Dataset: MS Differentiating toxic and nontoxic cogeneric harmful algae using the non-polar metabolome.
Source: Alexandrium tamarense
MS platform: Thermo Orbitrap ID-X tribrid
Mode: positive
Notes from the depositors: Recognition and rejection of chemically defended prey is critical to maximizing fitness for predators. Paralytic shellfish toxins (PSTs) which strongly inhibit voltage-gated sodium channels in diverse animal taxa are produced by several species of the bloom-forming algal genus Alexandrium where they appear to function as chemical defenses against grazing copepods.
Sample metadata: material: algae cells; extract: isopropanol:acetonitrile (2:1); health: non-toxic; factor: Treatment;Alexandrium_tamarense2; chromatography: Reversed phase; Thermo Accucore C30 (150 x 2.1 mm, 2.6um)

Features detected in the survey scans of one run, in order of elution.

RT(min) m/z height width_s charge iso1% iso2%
7.23 736.645 7.7e5 6 1 64 -
7.23 906.776 7.3e5 8 1 77 -
7.24 912.765 3.0e6 17 1 64 23
7.24 800.717 2.9e6 3 1 45 16
7.24 867.727 1.9e6 4 - - -
7.24 1006.865 9.5e5 4 1 94 -
7.24 894.755 7.6e5 4 1 72 -
7.25 913.620 1.9e6 4 1 84 28
7.25 1886.432 1.2e6 3 1 77 -
7.25 1683.351 7.2e5 2 1 103 77
7.26 916.738 4.6e6 2 1 62 12
7.26 867.648 3.4e6 4 1 62 -
7.26 774.661 1.5e6 7 1 54 -
7.26 1709.365 1.4e6 3 1 92 53
7.26 896.734 7.1e5 4 - - -
7.27 893.663 5.3e6 4 1 72 19
7.27 850.692 3.8e6 5 1 61 26
7.27 1733.366 1.4e6 3 1 150 -
7.27 1759.381 1.4e6 3 1 144 -
7.27 970.843 9.8e5 5 1 71 -
7.27 946.750 8.2e5 4 1 68 -
7.28 836.734 5.1e6 4 1 52 -
7.28 938.781 5.1e6 6 1 60 -
7.28 1534.153 3.8e6 3 1 97 62
7.28 906.812 1.9e6 3 1 50 -
7.28 900.708 1.9e6 12 1 59 -
7.28 956.828 1.6e6 6 1 60 -
7.28 730.614 1.3e6 3 1 46 -
7.28 930.812 1.2e6 9 - - -
7.28 943.737 1.2e6 4 - - -
7.28 890.780 9.3e5 4 1 62 -
7.28 921.529 8.8e5 4 1 92 39
7.28 744.652 8.6e5 4 - - -
7.28 920.828 7.9e5 5 1 85 -
7.28 1811.412 7.4e5 8 - - -
7.29 862.750 2.5e6 12 1 55 -
7.29 832.739 2.5e6 3 1 41 -
7.29 856.739 1.9e6 4 1 41 -
7.29 870.755 1.3e6 4 1 37 -
7.29 816.687 9.9e5 10 - - -
7.29 846.755 9.0e5 4 1 70 -
7.29 919.757 8.3e5 8 - - -
7.29 932.828 8.2e5 4 1 74 -
7.30 1096.852 4.6e6 4 1 64 23
7.30 1018.786 2.0e6 3 1 73 40
7.30 893.721 1.0e6 7 - - -
7.30 810.719 9.2e5 7 1 49 -
7.30 712.645 7.9e5 3 - - -
7.30 996.802 7.7e5 4 1 88 -
7.30 1084.852 7.6e5 9 1 86 -
7.31 1074.849 4.5e6 4 1 71 19
7.31 995.710 3.8e6 4 1 64 26
7.31 1024.833 3.6e6 4 1 76 33
7.31 945.694 2.5e6 4 1 68 33
7.31 968.770 1.8e6 5 1 86 -
7.31 882.755 1.5e6 4 1 60 -
7.31 817.690 1.3e6 4 1 30 -
7.31 963.784 8.4e5 3 - - -
7.31 1146.942 8.1e5 4 - - -
7.31 1086.818 7.4e5 3 1 74 -
7.31 824.713 4.8e6 4 1 62 18
7.31 838.729 3.7e6 3 1 63 22
7.31 754.635 3.0e6 3 1 49 18
7.31 737.608 1.6e6 4 1 73 -
7.31 784.703 1.2e6 4 1 52 -
7.31 952.739 1.0e6 6 1 74 -
7.31 1124.864 8.4e5 3 1 79 -
7.31 1110.849 8.2e5 3 1 101 30
7.31 962.781 7.9e5 4 - - -
7.32 1402.968 3.4e6 4 1 115 68
7.32 891.705 1.7e6 4 - - -
7.32 1303.364 1.1e6 3 1 90 106
7.32 876.729 7.8e5 4 - - -
7.33 838.750 2.4e6 4 1 49 -
7.33 720.650 1.6e6 3 1 43 -
7.33 843.705 1.5e6 6 1 43 -
7.33 871.823 1.3e6 3 1 67 -
7.33 1327.063 1.3e6 5 1 80 41
7.33 1506.156 1.1e6 4 1 68 -
7.33 1012.797 8.9e5 4 1 65 -
7.33 885.839 8.7e5 4 1 63 -
7.33 1086.848 7.1e5 2 1 64 -
7.34 784.718 1.5e6 4 1 65 -
7.34 800.677 1.3e6 7 1 77 -
7.34 892.739 1.3e6 4 - - -
7.34 945.610 7.5e5 3 - - -
7.35 919.679 4.8e6 4 1 60 17
7.35 869.663 3.2e6 7 1 72 24
7.35 893.743 1.5e6 4 1 46 -
7.35 1812.416 9.0e5 3 - - -
7.36 948.801 5.1e6 8 1 78 26
7.36 876.708 3.4e6 4 1 63 16
7.36 942.756 2.1e6 4 - - -
7.36 1761.397 1.2e6 3 1 93 91
7.36 1505.153 9.6e5 4 - - -
7.36 973.769 7.6e5 3 - - -
7.37 1447.169 4.8e6 4 1 89 49
7.37 1421.154 1.6e6 3 1 59 53
7.37 1787.409 1.0e6 4 - - -
7.37 972.765 7.4e5 6 - - -
